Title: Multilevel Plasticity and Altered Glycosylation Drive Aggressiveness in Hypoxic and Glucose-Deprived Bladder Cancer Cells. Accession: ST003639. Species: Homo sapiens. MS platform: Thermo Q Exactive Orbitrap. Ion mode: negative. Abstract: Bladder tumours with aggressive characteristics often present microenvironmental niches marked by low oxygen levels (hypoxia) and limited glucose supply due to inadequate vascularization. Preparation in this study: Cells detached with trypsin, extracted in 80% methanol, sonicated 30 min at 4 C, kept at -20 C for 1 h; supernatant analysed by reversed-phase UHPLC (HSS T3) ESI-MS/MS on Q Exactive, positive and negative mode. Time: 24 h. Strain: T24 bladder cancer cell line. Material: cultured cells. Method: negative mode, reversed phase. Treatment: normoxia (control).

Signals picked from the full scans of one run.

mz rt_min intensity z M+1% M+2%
308.865 3.90 1.7e6 - - -
306.939 3.90 7.6e5 - - -
146.938 3.92 6.9e6 - - -
103.919 3.92 1.3e6 - - -
337.878 3.92 7.7e5 - - -
325.855 4.03 7.5e5 - - -
192.049 4.05 3.5e6 - - -
333.093 4.05 3.3e6 1 19 -
168.887 4.05 2.5e6 - - -
289.103 4.05 8.3e5 - - -
102.948 4.14 1.4e6 - - -
320.887 4.19 2.8e6 - - -
159.102 4.19 8.1e5 1 10 -
215.129 4.25 1.7e6 1 10 -
211.098 4.25 9.8e5 - - -
180.919 4.34 1.3e6 - - -
242.177 4.38 2.2e7 1 14 1
342.102 4.38 8.6e5 - - -
171.102 4.42 2.3e6 1 10 -
190.928 4.49 7.9e6 - - -
401.089 4.55 9.8e5 1 23 -
146.961 4.62 1.0e6 - - -
194.905 4.88 7.4e5 - - -
251.097 4.90 3.0e6 1 11 5
173.118 4.97 1.1e6 1 9 -
236.980 5.04 1.1e6 1 7 -
183.102 5.06 7.8e5 1 10 -
209.085 5.08 1.6e6 1 9 -
221.082 5.10 1.5e6 1 13 -
240.911 5.12 3.3e6 - - -
484.270 5.23 1.5e7 1 24 4
241.900 5.23 6.2e6 - - -
501.260 5.23 1.1e6 - - -
474.241 5.23 1.1e6 - - -
212.885 5.23 1.0e6 - - -
104.927 5.23 7.4e5 - - -
630.201 5.23 7.0e5 - - -
224.909 5.25 6.3e6 - - -
195.906 5.25 1.1e6 - - -
170.884 5.25 9.3e5 - - -
